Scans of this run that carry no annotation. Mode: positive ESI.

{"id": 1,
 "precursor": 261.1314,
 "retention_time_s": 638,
 "mz": [188.987, 191.987, 196.140, 251.802, 259.156, 261.130],
 "intensity": [5.1, 6.9, 5.6, 6.9, 7.5, 100.0]}

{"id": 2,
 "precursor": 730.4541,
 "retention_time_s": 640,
 "mz": [362.927, 424.402, 426.408, 427.410, 428.426, 429.428, 454.440, 662.388, 726.497, 727.472, 727.544, 728.459, 728.560, 730.456],
 "intensity": [6.0, 6.3, 48.9, 16.8, 100.0, 20.1, 9.7, 4.5, 4.4, 12.0, 4.7, 45.0, 7.9, 61.1]}

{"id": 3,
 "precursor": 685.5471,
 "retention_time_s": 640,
 "mz": [267.179, 346.345, 366.904, 414.408, 415.414, 426.408, 427.405, 428.421, 648.495, 667.534, 682.464, 683.433, 683.542, 685.545],
 "intensity": [11.0, 12.2, 11.0, 16.7, 15.7, 45.2, 14.1, 100.0, 20.0, 13.1, 20.7, 52.6, 10.7, 49.3]}

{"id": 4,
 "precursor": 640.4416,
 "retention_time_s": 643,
 "mz": [185.136, 217.033, 226.947, 283.272, 357.224, 400.394, 401.390, 469.925, 500.922, 610.410, 638.547, 638.605, 638.709, 640.441],
 "intensity": [7.6, 8.2, 13.3, 15.1, 7.7, 25.9, 11.2, 8.2, 7.7, 8.5, 19.4, 8.2, 7.9, 100.0]}

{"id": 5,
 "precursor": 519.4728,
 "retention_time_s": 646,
 "mz": [127.148, 204.088, 239.078, 244.917, 265.059, 270.314, 295.944, 446.432, 453.414, 516.370, 516.466, 517.372, 517.520, 519.476],
 "intensity": [12.2, 11.9, 18.0, 11.9, 14.4, 35.4, 14.4, 11.6, 11.4, 22.7, 11.9, 21.9, 11.4, 100.0]}

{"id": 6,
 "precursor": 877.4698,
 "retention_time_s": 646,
 "mz": [583.253, 605.901, 615.501, 616.494, 621.237, 744.409, 842.518, 874.487, 874.623, 874.715, 875.344, 875.505, 875.609, 877.468],
 "intensity": [26.0, 15.1, 18.3, 12.4, 17.8, 10.6, 15.2, 16.4, 11.1, 9.8, 11.6, 12.0, 13.2, 100.0]}

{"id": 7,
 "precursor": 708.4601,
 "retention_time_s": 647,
 "mz": [226.954, 400.393, 401.399, 402.408, 403.411, 404.417, 428.431, 453.434, 454.438, 663.557, 704.433, 705.451, 706.451, 708.467],
 "intensity": [10.6, 48.1, 35.6, 100.0, 44.8, 9.5, 11.1, 22.7, 11.5, 11.8, 19.4, 28.4, 62.1, 72.7]}

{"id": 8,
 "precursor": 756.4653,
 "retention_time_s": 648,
 "mz": [404.433, 426.411, 444.419, 452.425, 453.429, 454.438, 455.444, 752.502, 753.481, 753.549, 753.635, 754.461, 754.533, 756.469],
 "intensity": [13.4, 13.2, 13.2, 54.1, 37.4, 100.0, 36.4, 13.6, 22.9, 28.5, 14.9, 66.3, 45.5, 79.2]}

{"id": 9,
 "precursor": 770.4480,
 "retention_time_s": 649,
 "mz": [226.950, 426.408, 427.415, 428.423, 429.427, 430.437, 468.458, 766.419, 766.542, 767.430, 767.539, 768.438, 768.537, 770.452],
 "intensity": [36.6, 40.8, 14.4, 85.4, 23.4, 17.0, 13.7, 24.4, 17.8, 15.1, 20.3, 100.0, 19.2, 81.5]}

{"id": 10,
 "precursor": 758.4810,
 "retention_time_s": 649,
 "mz": [414.408, 426.410, 427.409, 428.432, 452.425, 453.425, 454.441, 455.445, 754.474, 754.546, 755.460, 756.467, 756.597, 758.482],
 "intensity": [21.0, 46.1, 16.6, 14.1, 60.7, 23.8, 100.0, 39.2, 19.8, 19.7, 26.0, 66.5, 18.1, 82.8]}

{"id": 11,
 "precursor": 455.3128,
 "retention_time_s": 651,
 "mz": [184.887, 189.053, 226.957, 252.880, 268.283, 371.374, 390.468, 416.334, 452.224, 452.521, 453.291, 453.521, 453.792, 455.313],
 "intensity": [9.7, 8.3, 9.9, 18.9, 9.9, 8.5, 14.8, 8.8, 11.8, 8.5, 12.2, 10.2, 11.3, 100.0]}

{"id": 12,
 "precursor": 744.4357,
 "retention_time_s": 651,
 "mz": [400.393, 401.399, 402.409, 403.411, 404.414, 430.441, 440.428, 442.439, 444.420, 740.408, 740.530, 741.579, 742.432, 744.443],
 "intensity": [100.0, 19.3, 82.0, 49.6, 18.4, 23.1, 15.5, 24.4, 20.2, 18.4, 15.1, 17.5, 73.6, 57.1]}

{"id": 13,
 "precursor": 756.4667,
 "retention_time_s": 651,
 "mz": [226.952, 416.425, 426.404, 444.453, 452.426, 453.430, 454.440, 455.448, 708.491, 752.496, 752.581, 753.527, 754.463, 756.467],
 "intensity": [12.2, 19.3, 14.6, 11.8, 67.3, 15.7, 100.0, 40.4, 11.2, 19.2, 11.8, 11.8, 46.8, 64.8]}

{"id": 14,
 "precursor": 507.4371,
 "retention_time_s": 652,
 "mz": [158.973, 254.135, 336.817, 402.755, 437.234, 438.243, 439.141, 441.298, 504.327, 504.503, 505.335, 505.385, 505.423, 507.439],
 "intensity": [2.6, 1.8, 1.7, 1.7, 1.8, 2.0, 2.0, 4.6, 2.5, 2.9, 5.6, 2.1, 6.1, 100.0]}

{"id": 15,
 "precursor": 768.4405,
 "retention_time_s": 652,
 "mz": [426.408, 427.411, 428.424, 429.428, 430.435, 430.916, 498.901, 634.878, 764.412, 765.419, 765.515, 766.430, 766.524, 768.443],
 "intensity": [43.3, 22.5, 100.0, 38.7, 12.0, 8.8, 11.6, 9.0, 17.5, 13.1, 11.9, 39.6, 10.2, 64.8]}

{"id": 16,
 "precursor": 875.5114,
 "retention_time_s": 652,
 "mz": [282.282, 333.203, 353.266, 583.249, 615.495, 616.494, 631.481, 632.496, 841.508, 842.519, 843.510, 857.501, 871.501, 873.578],
 "intensity": [34.8, 36.5, 42.5, 42.1, 71.2, 100.0, 38.6, 47.2, 62.3, 44.6, 36.5, 33.9, 40.8, 40.8]}

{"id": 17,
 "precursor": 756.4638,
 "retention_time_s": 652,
 "mz": [91.051, 416.426, 452.426, 453.424, 454.440, 455.441, 621.403, 752.431, 752.497, 753.413, 753.492, 754.476, 754.552, 756.471],
 "intensity": [16.8, 28.5, 83.9, 16.8, 100.0, 39.7, 14.9, 14.2, 18.9, 13.8, 22.9, 56.6, 26.4, 87.4]}

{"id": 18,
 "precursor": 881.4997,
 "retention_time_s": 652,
 "mz": [226.952, 270.990, 295.937, 314.280, 383.199, 403.390, 494.560, 583.247, 625.255, 877.470, 878.481, 878.618, 879.475, 881.511],
 "intensity": [12.1, 10.7, 10.9, 18.6, 10.5, 11.1, 15.3, 32.6, 14.0, 19.3, 36.6, 11.5, 43.3, 100.0]}

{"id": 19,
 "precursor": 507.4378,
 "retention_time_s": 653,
 "mz": [133.089, 254.110, 306.902, 345.004, 437.245, 441.298, 447.669, 475.277, 504.305, 504.511, 505.335, 505.423, 505.511, 507.439],
 "intensity": [3.0, 3.1, 4.9, 2.8, 2.9, 6.1, 2.8, 2.6, 2.8, 3.7, 7.3, 3.0, 5.8, 100.0]}

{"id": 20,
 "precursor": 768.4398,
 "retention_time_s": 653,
 "mz": [202.035, 226.952, 362.924, 426.410, 427.414, 428.424, 429.429, 498.908, 764.413, 764.512, 765.423, 765.524, 766.431, 768.441],
 "intensity": [14.8, 31.5, 14.8, 71.6, 33.4, 100.0, 33.7, 15.9, 14.7, 17.7, 28.9, 18.9, 76.5, 91.7]}

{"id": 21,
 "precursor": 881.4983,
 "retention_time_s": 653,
 "mz": [139.034, 325.029, 520.377, 583.257, 584.258, 625.272, 626.256, 844.496, 877.470, 877.552, 878.482, 878.580, 879.479, 881.502],
 "intensity": [12.2, 11.0, 11.2, 46.8, 14.8, 14.2, 12.2, 12.5, 16.1, 11.0, 33.7, 11.8, 29.6, 100.0]}

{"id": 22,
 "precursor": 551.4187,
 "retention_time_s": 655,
 "mz": [174.097, 184.111, 199.103, 201.108, 249.216, 270.312, 276.154, 299.357, 482.288, 485.760, 508.548, 534.520, 549.495, 551.423],
 "intensity": [7.7, 7.7, 8.1, 9.1, 8.1, 8.4, 7.9, 9.6, 8.8, 8.1, 7.9, 10.3, 10.2, 100.0]}

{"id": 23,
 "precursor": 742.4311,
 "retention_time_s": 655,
 "mz": [139.027, 400.394, 401.393, 402.409, 403.416, 428.423, 429.426, 440.420, 442.438, 739.393, 739.500, 740.420, 740.503, 742.436],
 "intensity": [16.1, 77.1, 30.7, 100.0, 48.8, 32.8, 18.6, 17.5, 20.9, 28.3, 36.1, 55.4, 27.3, 74.2]}

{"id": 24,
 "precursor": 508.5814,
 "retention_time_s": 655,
 "mz": [127.034, 190.067, 243.117, 254.287, 256.306, 257.218, 306.893, 317.311, 339.129, 347.778, 438.236, 439.187, 493.405, 508.580],
 "intensity": [9.3, 7.9, 9.0, 9.7, 7.3, 7.9, 13.5, 7.5, 7.9, 8.4, 8.1, 7.5, 7.3, 100.0]}

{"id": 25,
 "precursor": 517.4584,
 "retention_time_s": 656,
 "mz": [102.130, 167.120, 184.886, 226.960, 321.858, 475.841, 482.812, 498.550, 514.532, 515.273, 515.354, 515.443, 515.747, 517.459],
 "intensity": [1.0, 1.1, 1.1, 1.0, 1.4, 1.0, 1.0, 0.9, 1.9, 1.4, 4.9, 1.1, 0.9, 100.0]}

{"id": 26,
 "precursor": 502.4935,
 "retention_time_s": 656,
 "mz": [133.082, 182.898, 184.893, 226.945, 287.105, 317.087, 331.150, 437.255, 438.978, 489.443, 499.849, 500.380, 500.517, 502.493],
 "intensity": [9.1, 9.7, 8.8, 20.6, 9.1, 8.8, 11.6, 11.6, 8.2, 10.3, 9.9, 12.0, 15.2, 100.0]}

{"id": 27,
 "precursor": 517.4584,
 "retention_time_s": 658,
 "mz": [152.145, 226.952, 291.197, 312.244, 329.190, 342.870, 445.427, 515.263, 515.302, 515.353, 515.445, 515.506, 515.539, 517.457],
 "intensity": [1.5, 2.5, 1.6, 1.5, 1.5, 1.6, 1.7, 1.7, 2.4, 5.5, 5.8, 2.2, 1.9, 100.0]}

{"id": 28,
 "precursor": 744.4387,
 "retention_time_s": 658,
 "mz": [400.396, 401.396, 402.409, 403.411, 438.413, 440.426, 442.437, 443.452, 740.402, 741.417, 741.491, 741.560, 742.424, 744.433],
 "intensity": [42.2, 27.5, 100.0, 47.2, 16.9, 30.5, 36.8, 35.9, 19.6, 27.8, 14.4, 15.3, 80.4, 99.7]}

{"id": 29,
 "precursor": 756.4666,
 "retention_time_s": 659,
 "mz": [134.976, 404.424, 414.407, 416.421, 442.442, 452.421, 453.425, 454.439, 455.445, 456.454, 753.503, 754.467, 754.558, 756.465],
 "intensity": [18.5, 16.8, 23.8, 20.5, 19.3, 37.8, 35.1, 100.0, 20.9, 22.8, 19.1, 52.8, 17.0, 88.7]}

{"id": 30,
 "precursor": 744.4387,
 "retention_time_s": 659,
 "mz": [400.395, 401.397, 402.408, 403.413, 404.425, 428.422, 441.420, 442.439, 606.538, 740.398, 741.424, 742.431, 742.566, 744.447],
 "intensity": [96.1, 39.7, 100.0, 52.2, 22.9, 26.8, 22.2, 52.2, 23.3, 21.4, 30.7, 77.1, 27.2, 65.4]}

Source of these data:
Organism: Cyanobacteria
MS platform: maXis
Preparation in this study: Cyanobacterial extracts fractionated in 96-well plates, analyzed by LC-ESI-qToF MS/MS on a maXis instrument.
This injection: method: LC-ESI-qToF MS/MS, maXis
Title: Cyanobacteria
